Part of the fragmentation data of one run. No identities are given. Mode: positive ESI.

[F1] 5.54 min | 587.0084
102.067  304
124.080  239
131.070  70
133.086  1000
134.090  52
144.076  180
146.094  213
155.098  176
166.089  136
168.106  104
175.097  77
177.111  663
188.102  73
190.119  44
199.125  43
221.138  166
265.165  51
349.181  48
437.234  65
481.260  77
525.285  41
569.311  61

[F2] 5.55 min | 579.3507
89.060  61
102.067  618
111.071  64
117.090  62
124.080  316
131.071  58
133.085  1000
134.089  128
135.100  20
146.093  283
155.098  160
159.099  43
168.105  24
175.096  72
177.112  467
178.116  46
221.135  97

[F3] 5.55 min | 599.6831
102.067  344
124.080  318
133.086  1000
134.089  75
144.076  367
146.092  198
155.097  209
166.089  246
168.106  100
175.095  65
177.112  745
178.115  58
188.102  126
199.125  59
221.138  225
232.129  61
265.164  58
349.183  61
393.209  81
437.234  70
481.257  78
525.285  55

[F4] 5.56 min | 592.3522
102.067  413
111.072  40
113.059  36
115.076  25
117.090  28
124.080  363
131.070  52
133.086  1000
134.090  46
144.076  55
146.093  277
155.098  167
159.101  25
166.090  50
168.106  47
175.096  35
177.112  504
178.115  33
188.103  20
199.127  30
221.138  82
232.128  28

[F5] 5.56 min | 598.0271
102.067  390
113.059  39
117.092  67
124.080  258
131.070  71
133.086  1000
134.089  62
144.077  195
146.093  176
155.098  198
157.084  36
166.089  91
168.106  66
175.096  70
177.112  666
178.114  77
188.102  55
199.125  75
221.137  121
349.182  37
393.206  62
437.236  42

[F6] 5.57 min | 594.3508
102.067  411
111.072  53
113.060  43
115.075  30
117.091  57
124.080  354
131.070  49
133.086  1000
134.089  76
144.077  53
146.094  207
155.098  141
159.101  28
168.106  57
175.096  60
177.112  424
178.114  40
199.124  25
221.138  66

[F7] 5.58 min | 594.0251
102.067  583
111.073  62
113.058  54
117.090  66
124.080  450
125.079  23
131.070  67
133.085  1000
134.088  44
142.090  31
144.077  27
146.092  219
155.098  183
159.100  40
166.087  31
175.094  40
176.098  28
177.111  566
178.114  51
190.115  45
199.123  46
221.136  113

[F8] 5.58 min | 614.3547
102.067  210
124.079  292
133.085  1000
134.089  89
144.076  539
146.093  170
155.099  112
166.089  259
168.106  65
175.096  111
177.111  850
178.116  77
188.101  203
199.093  57
199.124  96
210.114  131
221.136  274
232.128  80
265.163  63
349.179  61
437.234  56
525.287  74

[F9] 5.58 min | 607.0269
89.059  28
102.067  349
111.073  41
113.059  43
117.090  61
124.080  237
131.070  69
133.085  1000
134.088  72
144.076  131
146.093  192
155.098  256
166.089  63
168.106  61
175.094  54
177.111  575
178.113  47
188.102  73
199.126  45
210.115  66
221.137  122
222.140  28

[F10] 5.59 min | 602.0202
102.068  523
111.071  161
124.080  604
133.086  990
134.089  120
142.092  124
144.076  231
146.093  323
155.097  139
166.088  188
168.106  131
177.111  1000
178.116  154
188.100  193
199.094  176
199.128  120
221.136  280
222.140  119
349.181  112
481.256  152
525.289  179
569.305  123

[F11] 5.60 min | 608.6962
102.066  416
111.071  62
113.057  37
115.074  28
117.090  58
124.079  298
131.067  38
133.085  1000
134.087  99
136.060  28
142.090  29
146.092  249
155.097  184
159.102  28
168.103  89
175.093  49
177.110  355
178.114  42
199.122  59
221.136  64
222.135  26
265.157  30

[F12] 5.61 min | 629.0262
102.066  129
122.062  71
124.079  143
131.066  83
133.084  1000
138.029  73
144.075  643
146.092  240
155.097  143
166.089  410
168.107  106
175.093  105
177.110  825
178.113  72
188.101  230
210.115  149
221.136  331
232.126  99
254.140  102
349.177  74
393.204  69
569.304  70

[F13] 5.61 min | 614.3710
102.067  429
117.089  59
124.080  260
131.070  77
133.085  1000
134.087  60
144.075  152
146.091  204
155.096  201
166.086  84
168.106  85
175.096  66
177.110  637
178.115  87
190.118  49
221.136  179
265.162  50
283.170  50
393.206  83
437.227  81
525.281  56
569.311  57

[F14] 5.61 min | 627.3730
102.067  286
117.089  62
124.079  274
133.084  1000
134.087  88
144.076  260
146.092  144
155.097  192
166.088  229
168.104  65
175.095  53
177.110  654
178.114  56
188.101  132
199.122  73
221.135  226
243.117  42
265.163  40
349.177  45
393.205  43
481.256  38
624.025  88

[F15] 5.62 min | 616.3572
102.066  291
115.074  77
117.093  81
124.080  242
131.069  93
133.084  1000
144.075  198
146.092  280
149.082  86
155.097  165
166.086  162
168.105  88
175.091  134
177.110  886
178.116  91
188.104  80
221.137  222
393.204  138
437.228  91
558.000  99
567.294  103
569.308  109

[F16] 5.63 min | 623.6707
102.060  27
124.072  20
133.077  57
177.100  31
393.944  27
413.949  21
455.956  25
475.961  26
477.957  48
539.971  105
557.979  30
621.989  1000

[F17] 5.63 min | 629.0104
102.060  346
113.052  82
117.082  57
124.073  242
131.062  106
133.077  1000
134.079  74
144.067  324
146.084  189
155.089  199
166.078  179
168.096  62
175.085  58
177.100  654
178.103  63
188.090  60
190.106  59
199.111  82
210.101  62
221.124  125
265.147  75
437.206  57

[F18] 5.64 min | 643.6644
102.060  238
124.073  339
131.060  89
133.077  1000
134.081  103
144.067  652
146.084  218
155.088  133
166.079  351
168.095  98
175.085  101
177.100  685
178.104  111
188.091  286
210.101  108
221.123  226
243.102  89
349.158  100
393.183  77
525.252  104
569.275  83
613.296  95

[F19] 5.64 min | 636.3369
89.055  52
102.060  319
111.065  49
117.082  89
124.072  270
131.061  58
133.077  1000
134.081  43
137.052  36
142.082  32
144.066  172
146.084  191
155.088  248
166.078  117
168.095  54
175.084  117
177.100  483
178.103  78
188.090  84
199.111  37
210.100  48
221.122  129

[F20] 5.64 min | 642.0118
102.061  222
124.072  263
131.060  41
133.077  1000
134.081  60
144.066  264
146.083  138
155.089  152
166.079  116
168.094  62
175.083  67
177.100  611
178.103  58
188.090  80
190.107  44
199.111  37
210.105  61
221.123  142
265.146  47
435.184  35
569.284  40
601.986  35

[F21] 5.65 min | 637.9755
89.050  37
102.055  453
103.058  43
111.060  65
113.045  32
117.075  31
124.066  354
131.054  66
133.069  1000
134.075  79
144.059  94
146.075  261
155.079  254
159.081  34
168.087  55
175.074  74
177.090  520
178.093  57
199.102  78
219.093  33
221.111  87
601.948  44

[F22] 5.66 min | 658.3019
102.056  105
124.065  99
131.054  78
133.070  1000
137.046  92
144.059  849
146.077  135
166.070  568
175.074  90
177.090  996
182.034  74
188.080  388
210.091  254
221.112  363
232.099  141
254.111  193
265.133  86
309.156  91
349.138  88
525.227  86
569.243  78
613.267  90

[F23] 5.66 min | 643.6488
102.055  471
115.061  69
117.075  109
124.065  429
131.053  78
133.069  1000
134.071  117
144.059  230
146.075  235
155.079  157
166.070  296
168.086  147
175.075  104
177.090  701
210.089  119
221.110  210
283.138  65
305.120  77
437.185  112
595.257  65
601.955  76
613.270  107

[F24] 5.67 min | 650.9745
102.054  434
124.065  329
131.052  78
133.070  1000
134.073  100
144.059  293
146.076  209
155.080  256
166.069  189
168.087  70
175.075  124
177.090  599
178.097  112
188.081  157
190.097  64
199.101  67
210.091  92
221.109  202
227.076  43
232.097  66
265.133  71
283.143  63

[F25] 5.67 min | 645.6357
102.055  359
124.063  93
133.070  1000
134.072  117
143.055  66
144.061  300
146.075  254
155.081  177
166.068  245
168.084  176
175.073  168
177.090  464
190.097  108
221.111  240
265.140  65
266.130  105
309.157  68
393.162  104
437.186  77
507.218  68
569.244  74
643.930  155

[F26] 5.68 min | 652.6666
102.058  496
103.064  39
111.062  59
117.080  81
124.069  330
131.058  118
133.073  1000
134.077  46
136.053  28
142.075  43
144.063  100
146.080  268
147.082  28
155.083  187
166.075  57
168.090  100
175.080  58
177.095  438
178.099  57
199.107  58
221.118  96
223.132  42

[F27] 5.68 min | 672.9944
102.057  188
117.079  88
122.049  85
124.070  258
131.056  104
133.074  1000
137.048  88
144.063  736
146.079  119
155.083  125
166.074  414
168.090  89
175.078  81
177.095  790
178.098  125
188.086  313
210.096  238
221.117  254
232.108  276
254.117  103
419.183  79
524.222  83

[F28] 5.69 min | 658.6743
102.058  367
117.080  77
124.069  359
133.073  1000
144.063  358
146.081  236
155.084  203
159.087  78
166.074  95
168.088  81
177.095  625
188.084  118
199.103  66
210.098  110
212.114  61
221.117  196
243.132  56
309.162  76
391.159  57
437.201  87
481.214  59
613.286  70

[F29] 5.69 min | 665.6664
102.058  373
113.048  80
117.082  126
124.068  352
133.073  1000
137.049  81
144.064  191
146.079  173
152.048  80
155.084  128
166.074  167
168.090  132
177.095  651
178.099  86
188.084  103
199.104  86
210.096  110
221.117  177
232.108  118
539.953  70
621.970  609
622.972  121

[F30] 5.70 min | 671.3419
102.058  186
124.068  405
133.074  1000
134.076  165
135.078  78
137.050  86
144.063  381
146.080  168
155.084  177
166.074  340
168.092  107
175.080  81
177.095  786
178.097  143
188.084  198
210.095  132
221.118  257
232.108  86
243.132  87
265.141  157
569.272  96
657.297  114

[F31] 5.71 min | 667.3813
102.064  578
115.071  113
117.085  94
124.076  345
131.066  86
133.081  1000
134.084  63
144.074  55
146.089  237
155.093  223
166.085  81
168.100  121
175.093  79
176.099  54
177.106  502
178.109  85
199.117  87
221.130  80
539.988  57
622.006  711
623.010  139
624.018  53

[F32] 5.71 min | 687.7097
122.059  109
124.075  168
133.082  943
137.058  127
144.072  805
146.091  147
155.094  109
160.040  162
166.083  1000
177.106  690
188.097  488
199.086  103
199.124  99
210.109  229
221.132  382
232.121  202
254.134  124
265.157  132
331.160  115
349.177  99
523.252  108
602.006  120

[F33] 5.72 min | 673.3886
102.064  650
113.059  110
124.078  342
133.082  994
142.085  129
144.070  246
146.088  581
155.092  119
159.097  117
166.084  306
168.101  186
177.106  1000
178.110  190
190.111  137
199.117  174
221.130  163
287.136  124
309.173  138
393.199  100
415.242  115
437.222  104
613.327  104

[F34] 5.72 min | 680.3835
102.064  206
113.059  92
117.085  75
124.077  547
131.064  139
133.081  1000
144.071  178
146.087  298
155.094  124
166.083  187
168.102  91
177.106  685
178.108  84
188.096  108
189.086  80
190.117  88
199.117  76
221.133  253
243.141  80
309.176  88
437.251  84
622.014  80

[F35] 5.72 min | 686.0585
102.064  201
117.085  73
124.075  163
129.098  99
131.064  71
133.081  1000
134.085  111
144.072  474
146.089  228
155.094  161
166.084  179
168.102  79
175.091  67
177.106  784
188.097  303
199.116  69
221.132  260
232.123  163
254.131  70
265.155  76
331.160  70
622.009  82

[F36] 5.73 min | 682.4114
102.067  481
103.069  62
111.073  101
117.093  92
124.080  323
131.069  66
133.085  1000
134.091  148
144.076  105
146.093  125
152.058  58
155.098  263
166.089  61
168.105  89
176.096  56
177.111  524
188.101  77
199.123  112
210.116  78
221.135  198
239.156  59
622.033  56

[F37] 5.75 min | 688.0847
102.067  185
117.092  138
131.067  166
133.086  1000
135.091  137
144.076  383
146.093  309
164.104  125
166.089  257
175.096  318
177.112  853
178.115  129
185.123  143
185.160  120
221.140  199
223.148  137
301.133  169
375.193  135
393.212  119
602.021  202
622.031  152
657.353  128

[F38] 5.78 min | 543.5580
102.067  329
124.080  731
133.085  924
144.076  483
146.093  350
152.059  160
160.985  170
168.104  173
174.070  177
175.089  189
177.111  1000
188.101  514
193.111  220
196.085  232
221.137  360
233.069  224
283.171  178
287.145  194
393.204  156
437.239  245
481.264  213
525.276  227

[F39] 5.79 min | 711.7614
102.065  464
120.082  199
124.080  449
125.081  141
129.103  163
133.085  1000
144.079  227
146.094  353
155.098  330
166.091  258
177.112  480
178.112  194
203.075  124
243.145  177
249.154  163
265.143  136
265.167  320
398.165  139
413.792  126
455.321  131
465.025  129
688.045  129

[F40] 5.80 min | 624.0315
393.969  26
455.986  21
475.993  27
477.988  47
540.005  129
558.015  37
622.029  1000
624.032  21

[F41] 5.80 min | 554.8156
102.067  354
122.064  123
124.081  268
133.085  1000
137.062  225
139.052  230
144.076  709
146.092  231
155.098  123
166.089  269
174.072  156
177.112  608
188.102  149
204.068  129
210.119  122
218.095  123
221.136  163
331.168  129
349.185  157
393.205  109
437.226  188
482.252  126

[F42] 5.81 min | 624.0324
393.970  34
413.976  24
455.987  30
475.993  31
477.988  52
540.005  120
558.016  40
622.029  1000
624.034  22

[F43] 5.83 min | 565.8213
102.066  317
124.080  267
133.086  1000
136.066  135
144.077  449
146.094  160
155.097  210
160.049  152
163.025  161
166.091  307
177.110  475
178.122  203
188.102  295
196.085  189
221.135  160
265.165  161
437.244  138
453.899  129
481.254  203
489.775  155
515.270  185
525.286  149

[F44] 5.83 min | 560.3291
102.067  478
124.080  271
133.085  1000
134.089  173
137.062  168
144.075  217
146.093  339
159.099  208
166.089  142
174.068  217
177.111  691
205.016  163
216.134  151
221.132  141
262.117  171
274.134  137
374.380  127
391.196  173
393.204  354
439.229  149
459.231  127
481.241  130

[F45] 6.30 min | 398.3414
112.001  65
114.089  60
115.962  282
116.973  98
117.959  98
126.952  65
133.969  157
180.895  65
196.998  62
207.033  62
216.904  63
227.931  89
245.065  61
274.927  92
311.951  74
314.930  85
316.954  64
333.959  74
352.020  63
352.942  75
373.963  180
398.341  1000

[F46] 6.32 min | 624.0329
331.954  20
393.969  34
413.975  24
415.972  27
455.986  27
475.992  35
477.988  53
540.005  146
541.006  22
558.015  50
622.029  1000
624.031  25

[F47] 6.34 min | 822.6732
102.052  439
120.080  1000
129.101  990
132.083  289
136.076  677
159.091  500
167.084  281
171.079  284
173.052  274
187.104  294
205.095  337
215.139  328
225.096  342
226.120  400
263.115  313
288.131  318
316.130  435
328.104  281
383.169  308
461.245  286
622.020  289
632.871  286

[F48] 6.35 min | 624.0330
393.970  32
413.976  20
455.988  22
475.992  32
477.988  47
540.005  106
558.016  43
622.029  1000
624.033  21

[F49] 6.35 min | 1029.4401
110.072  272
120.080  1000
153.102  211
159.091  319
177.101  160
191.116  219
201.106  308
217.083  326
229.101  435
230.111  163
270.107  245
272.108  149
341.145  418
358.167  157
376.167  416
454.229  145
489.254  201
588.319  147
754.900  201
898.960  273
971.995  166
972.503  199

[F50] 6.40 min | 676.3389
104.053  1000
120.077  493
129.103  885
159.091  238
169.093  284
170.057  315
187.086  245
187.111  233
188.069  767
189.073  224
203.118  498
205.096  680
217.082  610
219.231  212
245.094  851
344.161  560
345.161  240
364.148  442
386.179  276
449.246  207
473.768  207
542.234  315

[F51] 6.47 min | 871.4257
110.071  566
120.080  809
129.102  1000
130.064  281
136.074  967
159.091  237
183.152  292
187.147  272
199.108  276
201.089  206
201.123  257
202.079  219
244.089  243
300.167  221
398.129  219
421.286  239
435.222  307
447.201  248
459.213  228
488.204  215
530.220  224
818.303  228

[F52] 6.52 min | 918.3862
101.068  179
110.069  364
120.079  642
121.084  194
129.102  1000
130.065  210
130.104  156
136.075  424
159.090  256
169.097  182
185.122  180
185.165  191
187.108  175
199.106  177
215.101  279
217.135  390
223.111  226
244.093  199
326.129  223
329.180  171
340.185  160
457.207  174

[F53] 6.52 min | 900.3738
102.055  194
120.082  562
129.102  1000
136.077  150
159.089  226
185.051  128
187.107  392
187.143  191
201.124  215
214.155  163
215.103  273
215.137  186
226.119  166
228.172  216
231.170  199
235.107  235
243.134  191
244.093  256
261.158  164
314.171  182
356.226  235
731.391  173

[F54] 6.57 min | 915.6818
101.070  378
102.055  465
120.080  1000
129.102  978
132.077  296
136.075  704
187.106  470
199.107  321
203.066  385
205.100  296
215.098  381
215.138  532
217.136  408
227.066  338
228.132  381
231.058  373
256.131  343
288.120  346
660.350  301
661.010  296
680.837  299
687.347  328

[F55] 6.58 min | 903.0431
102.054  241
110.072  320
120.080  815
129.101  1000
136.075  674
159.090  292
169.094  230
183.146  294
187.107  412
199.108  235
201.085  307
201.125  358
211.143  260
213.084  262
214.126  230
215.098  273
216.095  292
228.137  249
229.114  341
327.142  378
340.149  245
715.347  260

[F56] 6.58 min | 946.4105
110.069  403
120.080  605
129.101  1000
136.073  542
137.083  177
150.077  188
159.089  255
169.095  283
201.125  417
218.059  213
240.134  264
246.122  233
251.125  279
258.151  188
259.105  210
267.112  174
269.092  185
341.145  188
348.067  183
377.171  180
522.341  207
622.029  266

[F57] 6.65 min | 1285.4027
110.068  366
120.080  899
129.102  1000
136.074  405
185.093  290
186.123  469
189.125  270
214.154  330
216.095  453
242.147  439
244.087  463
317.142  278
372.167  334
698.724  276
716.952  304
823.506  274
940.037  308
997.074  354
1039.081  406
1047.101  332
1047.597  604
1048.095  441

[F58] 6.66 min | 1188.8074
102.053  353
120.079  1000
129.101  536
136.078  640
141.099  296
143.121  421
168.067  291
198.124  327
226.156  286
235.117  301
240.099  644
284.123  502
347.199  274
650.104  298
656.336  404
656.584  286
684.865  440
685.197  269
716.443  267
889.543  267
1048.116  310
1048.597  274

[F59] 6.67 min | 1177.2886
120.080  708
129.101  1000
136.074  214
201.123  194
216.097  269
225.124  189
292.127  173
317.141  252
346.138  203
373.160  174
477.237  169
630.416  277
716.946  277
823.506  372
824.004  279
953.469  165
996.577  308
997.079  208
1038.584  252
1047.091  268
1047.596  403
1048.098  226

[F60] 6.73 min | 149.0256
58.063  43
92.899  31
93.033  212
93.950  44
94.037  51
111.045  49
121.030  688
121.072  41
122.033  147
122.146  38
123.035  32
149.025  1000

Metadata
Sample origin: Homo sapiens
MS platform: maXis
Preparation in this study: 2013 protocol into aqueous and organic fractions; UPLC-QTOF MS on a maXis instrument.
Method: aqueous extract, maXis
Material: gastrointestinal mucosal biopsy or stool
Project: Human dataset
